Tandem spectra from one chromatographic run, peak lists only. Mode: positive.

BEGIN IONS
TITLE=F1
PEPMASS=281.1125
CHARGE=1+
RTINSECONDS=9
259.894 358
257.879 73
254.893 65
253.886 60
241.887 165
238.095 50
237.091 461
236.878 305
231.899 562
226.896 64
224.882 44
220.083 117
219.076 999
218.870 50
208.884 225
193.097 233
175.052 183
155.975 41
152.058 33
150.028 46
149.025 35
147.056 41
136.063 43
113.965 51
107.071 303
89.060 332
87.045 31
83.086 30
END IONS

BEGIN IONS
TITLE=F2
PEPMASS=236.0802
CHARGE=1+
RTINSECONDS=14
236.080 237
231.933 206
219.933 138
218.113 33
217.109 32
214.927 71
214.088 52
213.922 999
203.938 272
201.926 322
201.906 25
193.099 54
185.929 47
183.912 196
181.040 53
177.056 22
174.086 25
173.081 123
169.935 107
163.030 83
156.076 32
155.072 195
129.056 26
111.045 77
101.061 28
90.978 47
89.061 26
87.045 50
END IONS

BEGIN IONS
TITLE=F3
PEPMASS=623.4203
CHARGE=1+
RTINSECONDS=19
290.215 182
289.212 999
159.121 60
158.117 624
114.091 185
END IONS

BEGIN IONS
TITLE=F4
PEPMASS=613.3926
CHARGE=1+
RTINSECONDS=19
290.215 148
289.212 999
159.121 58
158.117 738
114.091 239
END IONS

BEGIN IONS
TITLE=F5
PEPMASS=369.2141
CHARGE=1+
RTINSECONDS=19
369.214 208
290.215 44
289.212 287
245.185 112
240.117 242
239.123 132
238.120 999
203.147 23
202.143 233
196.091 26
194.094 106
177.131 63
176.128 731
159.121 24
158.117 299
132.102 29
114.091 172
END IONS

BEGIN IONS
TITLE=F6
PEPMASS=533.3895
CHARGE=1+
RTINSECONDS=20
290.215 134
289.212 743
246.189 59
245.185 382
159.121 50
158.117 520
115.095 68
114.091 999
END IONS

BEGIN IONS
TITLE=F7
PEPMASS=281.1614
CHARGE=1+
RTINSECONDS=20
246.189 144
245.185 999
158.117 141
115.095 32
114.091 528
END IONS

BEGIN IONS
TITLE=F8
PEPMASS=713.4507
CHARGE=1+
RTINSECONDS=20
333.238 51
290.215 40
289.212 220
203.147 25
202.143 245
177.131 93
176.128 999
158.117 154
114.091 33
END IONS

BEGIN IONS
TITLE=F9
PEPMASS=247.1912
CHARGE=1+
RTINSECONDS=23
247.191 284
160.123 45
159.121 153
158.117 99
116.097 111
116.071 30
115.095 691
114.091 999
84.081 21
END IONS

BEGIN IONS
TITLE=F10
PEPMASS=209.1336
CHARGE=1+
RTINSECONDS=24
194.100 50
193.097 998
192.113 46
192.076 469
191.081 36
176.090 31
175.086 627
175.051 98
174.084 59
173.081 570
167.117 71
166.110 47
165.090 33
160.063 45
158.117 301
155.070 209
149.071 223
147.091 34
133.087 30
129.055 129
115.095 67
114.091 999
111.044 144
103.076 82
101.060 103
89.060 48
87.044 31
83.050 104
END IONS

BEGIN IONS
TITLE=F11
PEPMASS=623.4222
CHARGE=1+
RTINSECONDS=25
290.215 183
289.212 999
159.121 56
158.117 577
114.091 182
END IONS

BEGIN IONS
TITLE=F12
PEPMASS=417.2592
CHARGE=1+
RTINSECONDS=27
417.259 408
329.144 49
289.216 29
245.188 28
210.125 24
174.087 38
173.081 496
167.125 35
159.121 82
158.117 999
155.072 82
115.096 46
114.092 523
111.046 47
END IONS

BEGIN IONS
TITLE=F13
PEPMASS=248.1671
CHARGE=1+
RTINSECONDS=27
248.171 63
240.069 25
222.058 31
222.019 49
221.033 67
219.174 22
160.125 89
159.123 68
158.117 126
151.030 33
133.019 30
118.088 42
116.108 109
116.099 216
116.071 98
115.095 420
114.091 999
102.972 31
100.076 43
86.098 26
84.960 74
END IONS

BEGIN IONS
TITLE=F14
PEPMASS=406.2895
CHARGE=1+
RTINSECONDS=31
389.181 43
290.215 159
289.212 999
289.167 32
159.121 64
158.117 743
155.072 34
114.091 280
END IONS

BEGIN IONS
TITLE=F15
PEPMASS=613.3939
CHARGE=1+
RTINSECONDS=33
290.215 143
289.212 999
289.181 49
159.123 57
158.117 878
114.091 293
END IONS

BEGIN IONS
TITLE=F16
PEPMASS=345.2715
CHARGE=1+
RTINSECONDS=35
345.274 248
229.194 41
215.179 46
214.180 102
186.151 34
170.154 47
159.121 53
158.117 562
155.072 28
146.117 59
142.125 28
115.095 55
114.091 999
102.092 195
84.082 23
END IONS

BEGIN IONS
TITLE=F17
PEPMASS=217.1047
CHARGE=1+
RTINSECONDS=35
217.104 999
193.097 67
173.081 71
158.117 17
155.070 80
129.055 20
115.095 38
114.091 534
111.044 44
101.060 14
83.050 12
END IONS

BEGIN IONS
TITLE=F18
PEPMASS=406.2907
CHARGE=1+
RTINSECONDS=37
389.180 55
290.215 203
289.212 999
289.181 52
159.121 82
158.117 763
155.070 54
114.092 289
END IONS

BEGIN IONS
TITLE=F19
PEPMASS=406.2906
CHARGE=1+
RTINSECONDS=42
389.181 52
335.050 38
290.215 210
289.212 999
289.182 58
289.168 27
281.037 23
263.027 43
159.121 78
158.117 760
155.070 43
114.091 243
END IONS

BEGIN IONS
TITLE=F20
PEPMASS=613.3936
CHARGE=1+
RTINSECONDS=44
290.215 137
289.212 999
289.181 51
159.123 52
158.117 790
114.091 256
END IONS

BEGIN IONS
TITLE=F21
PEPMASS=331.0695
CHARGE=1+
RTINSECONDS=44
331.070 278
222.036 53
221.033 670
204.026 73
203.022 999
185.012 188
177.043 23
176.128 67
167.123 82
159.033 81
158.117 182
114.092 127
87.045 22
END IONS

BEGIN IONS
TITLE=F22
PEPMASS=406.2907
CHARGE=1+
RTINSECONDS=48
389.180 46
335.043 67
290.215 180
289.212 999
289.167 33
281.037 22
263.023 60
173.084 26
159.121 56
158.117 745
155.070 51
114.092 244
END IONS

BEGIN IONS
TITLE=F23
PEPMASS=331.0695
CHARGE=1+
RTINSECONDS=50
331.069 236
222.036 57
221.033 717
204.026 76
203.022 999
185.012 186
177.043 33
176.128 50
167.123 57
159.033 81
158.117 144
114.091 94
87.045 21
END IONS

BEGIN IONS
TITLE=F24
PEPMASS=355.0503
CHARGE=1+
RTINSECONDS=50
355.054 82
337.041 91
311.064 90
294.057 243
293.050 999
278.958 48
275.044 294
250.066 204
249.061 806
229.037 207
203.024 76
183.013 603
182.999 90
165.003 58
164.990 60
120.950 49
116.967 66
114.093 98
103.077 93
87.045 55
80.057 39
END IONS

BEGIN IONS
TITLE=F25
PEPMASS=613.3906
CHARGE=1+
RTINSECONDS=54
290.215 153
289.212 999
289.181 49
159.121 70
158.117 791
114.092 284
END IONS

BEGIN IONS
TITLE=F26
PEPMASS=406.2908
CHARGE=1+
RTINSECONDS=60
389.189 54
290.215 179
289.212 999
289.168 29
173.082 25
159.121 54
158.117 645
155.072 60
114.091 228
END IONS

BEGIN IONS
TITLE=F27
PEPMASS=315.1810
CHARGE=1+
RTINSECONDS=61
216.123 57
194.103 39
193.100 288
186.152 96
175.089 118
168.123 53
167.118 442
158.117 393
149.107 65
149.073 69
149.061 28
142.124 33
140.107 66
134.085 27
124.097 87
123.092 999
122.084 64
116.108 37
114.092 390
108.070 39
106.067 56
102.093 34
END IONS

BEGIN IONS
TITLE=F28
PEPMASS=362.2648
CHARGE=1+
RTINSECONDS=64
284.912 39
275.794 37
271.114 36
267.319 35
245.188 60
217.110 64
207.090 40
202.145 36
173.083 76
168.928 37
167.125 73
149.025 78
145.112 326
119.090 39
118.086 999
114.091 457
107.137 35
END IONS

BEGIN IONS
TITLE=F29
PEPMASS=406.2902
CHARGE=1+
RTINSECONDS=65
389.179 60
290.215 189
289.212 999
289.182 52
159.123 60
158.117 721
155.072 55
114.092 239
END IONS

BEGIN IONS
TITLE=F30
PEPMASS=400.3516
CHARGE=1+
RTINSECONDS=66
157.180 143
157.168 24
156.177 999
147.067 33
129.056 39
114.129 30
114.093 106
101.061 28
END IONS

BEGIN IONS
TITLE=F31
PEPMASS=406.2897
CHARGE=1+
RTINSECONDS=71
389.179 81
290.215 175
289.212 999
289.181 55
173.083 20
159.121 74
158.117 774
155.070 71
114.091 227
END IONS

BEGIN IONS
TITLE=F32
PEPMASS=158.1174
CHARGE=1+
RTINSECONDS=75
158.117 999
153.956 198
149.107 62
149.071 87
146.961 396
135.945 190
134.047 14
131.974 86
128.951 342
125.961 115
125.002 305
123.945 25
123.091 51
114.972 18
114.091 122
113.964 110
108.958 55
108.068 15
107.951 55
106.992 87
106.980 22
106.065 24
105.935 19
100.076 13
97.008 122
90.948 112
88.969 59
78.997 17
END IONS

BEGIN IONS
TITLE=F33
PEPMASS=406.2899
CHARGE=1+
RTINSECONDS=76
389.179 88
290.215 200
289.212 999
289.182 45
173.083 34
159.123 80
158.117 765
155.070 73
114.091 246
END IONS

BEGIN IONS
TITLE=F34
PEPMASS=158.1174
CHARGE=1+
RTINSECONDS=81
158.117 999
153.956 229
149.107 89
149.071 96
146.961 445
144.068 22
135.945 215
131.974 95
128.951 391
125.961 136
125.002 364
123.945 27
123.091 66
114.972 21
114.091 119
113.964 124
108.958 57
108.068 18
107.951 62
107.073 18
106.992 114
106.980 20
106.065 30
105.935 27
97.008 141
90.948 130
88.969 67
78.998 19
END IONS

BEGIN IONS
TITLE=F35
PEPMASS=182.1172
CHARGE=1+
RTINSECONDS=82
182.117 924
177.956 40
176.980 40
159.969 284
158.976 65
155.974 62
141.958 146
132.959 38
131.974 729
130.982 63
116.967 29
114.092 37
113.964 999
108.958 39
105.034 31
100.112 51
90.948 96
83.086 38
END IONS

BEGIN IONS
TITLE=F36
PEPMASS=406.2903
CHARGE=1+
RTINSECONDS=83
390.192 20
389.180 124
290.215 186
289.212 999
289.182 48
173.082 22
159.123 66
158.117 783
155.073 83
114.092 272
END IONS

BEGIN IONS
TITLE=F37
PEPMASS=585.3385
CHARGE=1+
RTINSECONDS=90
585.339 362
342.166 64
341.161 468
325.148 35
308.852 48
245.188 57
220.082 48
219.076 335
213.184 37
193.100 193
159.123 61
158.117 999
149.073 60
123.093 70
118.077 31
114.093 380
104.107 37
88.983 29
88.917 31
79.895 32
END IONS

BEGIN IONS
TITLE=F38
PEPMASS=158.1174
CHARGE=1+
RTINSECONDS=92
158.117 999
153.956 330
150.074 35
149.107 122
149.071 211
146.961 599
135.945 297
134.047 31
131.974 131
128.951 529
125.961 180
125.003 536
123.945 33
123.092 137
114.972 30
114.091 133
113.964 177
108.958 84
108.068 36
107.951 88
106.992 150
106.980 30
106.065 53
105.935 31
97.008 206
90.948 157
88.969 81
78.998 29
END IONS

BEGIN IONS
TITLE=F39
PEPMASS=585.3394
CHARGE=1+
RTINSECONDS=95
585.338 389
342.170 109
341.160 491
341.123 34
245.187 47
219.080 370
193.097 176
159.123 70
158.117 999
149.073 40
123.092 147
114.092 338
END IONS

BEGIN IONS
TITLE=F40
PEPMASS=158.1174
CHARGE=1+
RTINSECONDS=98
158.117 999
153.956 415
150.075 115
149.107 431
149.071 955
146.961 792
135.945 416
134.047 113
131.974 146
128.951 744
125.961 238
125.003 722
124.095 66
124.076 128
123.945 53
123.092 604
121.076 142
114.091 159
113.964 196
108.958 104
108.068 125
107.951 110
107.074 72
106.992 201
106.065 336
97.008 280
90.948 209
88.969 117
END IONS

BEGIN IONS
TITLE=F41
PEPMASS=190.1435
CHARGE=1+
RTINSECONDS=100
190.146 51
175.052 42
173.081 55
168.981 95
167.977 999
166.983 77
163.030 46
154.971 54
149.073 127
144.963 38
140.985 38
139.982 682
138.988 52
133.067 34
129.056 26
124.077 36
123.093 35
117.967 36
116.966 476
115.970 49
114.093 35
105.964 95
80.946 28
END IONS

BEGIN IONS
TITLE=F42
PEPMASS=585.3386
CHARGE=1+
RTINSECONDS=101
585.338 424
342.163 112
341.160 548
341.122 24
245.190 59
220.083 49
219.076 395
193.100 170
159.121 99
158.117 999
149.073 66
123.092 150
114.091 437
END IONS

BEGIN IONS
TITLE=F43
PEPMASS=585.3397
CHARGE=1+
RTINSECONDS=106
585.338 407
342.163 128
341.160 499
305.147 368
245.186 73
220.082 42
219.076 412
194.103 29
193.097 159
159.121 106
158.117 999
149.073 55
123.092 142
115.096 31
114.091 385
END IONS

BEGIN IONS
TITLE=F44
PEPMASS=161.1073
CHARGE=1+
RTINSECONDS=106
161.107 999
146.084 27
139.982 410
138.986 55
137.987 47
133.076 10
125.060 11
116.966 215
115.970 30
114.971 26
98.956 14
80.945 29
END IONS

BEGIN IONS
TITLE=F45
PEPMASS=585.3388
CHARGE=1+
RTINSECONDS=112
585.338 339
342.163 96
341.160 444
305.146 87
245.185 64
220.079 39
219.076 279
194.100 26
193.097 209
159.121 92
158.117 999
149.071 79
123.092 97
115.095 22
114.091 361
END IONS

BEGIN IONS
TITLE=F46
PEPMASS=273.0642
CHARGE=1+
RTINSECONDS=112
273.064 887
257.064 88
255.053 43
231.085 59
217.107 34
214.059 115
188.079 71
187.027 21
182.041 30
181.038 376
170.154 52
164.031 49
163.027 999
158.117 230
155.070 73
149.071 28
145.017 43
142.123 114
137.012 133
123.117 29
119.002 194
115.095 22
114.091 272
100.991 51
87.045 148
END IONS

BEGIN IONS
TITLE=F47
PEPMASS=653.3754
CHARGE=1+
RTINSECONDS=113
653.374 374
409.196 57
303.134 25
219.112 22
193.097 59
176.090 31
175.086 285
173.081 45
159.121 83
158.117 999
155.070 108
115.095 21
114.091 418
END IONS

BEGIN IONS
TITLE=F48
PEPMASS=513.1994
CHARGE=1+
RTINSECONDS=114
386.100 20
385.096 47
280.084 134
279.081 999
259.079 46
258.056 33
257.104 108
257.050 221
253.055 41
213.023 39
187.011 34
173.081 45
173.018 55
151.034 182
END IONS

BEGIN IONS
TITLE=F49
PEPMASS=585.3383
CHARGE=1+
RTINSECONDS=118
585.337 357
342.163 104
341.160 454
245.185 67
220.080 35
219.076 284
194.100 24
193.097 198
159.121 92
158.117 999
149.071 77
123.092 94
115.095 25
114.091 375
102.092 43
END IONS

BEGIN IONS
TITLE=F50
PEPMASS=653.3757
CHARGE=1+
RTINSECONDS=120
653.375 334
409.206 50
222.163 24
219.116 33
193.100 58
176.093 33
175.086 305
173.083 39
159.121 87
158.117 999
155.070 90
115.096 27
114.092 427
111.046 26
END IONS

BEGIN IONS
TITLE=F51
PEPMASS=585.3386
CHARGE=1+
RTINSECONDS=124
585.338 349
342.163 101
341.160 461
321.137 21
245.185 70
220.079 37
219.076 330
194.100 26
193.097 227
159.121 95
158.117 999
149.071 94
123.092 101
115.095 24
114.091 395
END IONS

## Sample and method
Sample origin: Homo sapiens
Acquired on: Q Exactive
Preparation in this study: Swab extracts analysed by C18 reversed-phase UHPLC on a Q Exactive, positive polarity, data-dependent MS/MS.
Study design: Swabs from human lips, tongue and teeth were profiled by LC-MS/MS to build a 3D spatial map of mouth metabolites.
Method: C18 RP-UHPLC, Q Exactive, positive mode
Material: mouth swab
Dataset: 3DMouth - A spatial analysis of the human mouth metabolites
Repository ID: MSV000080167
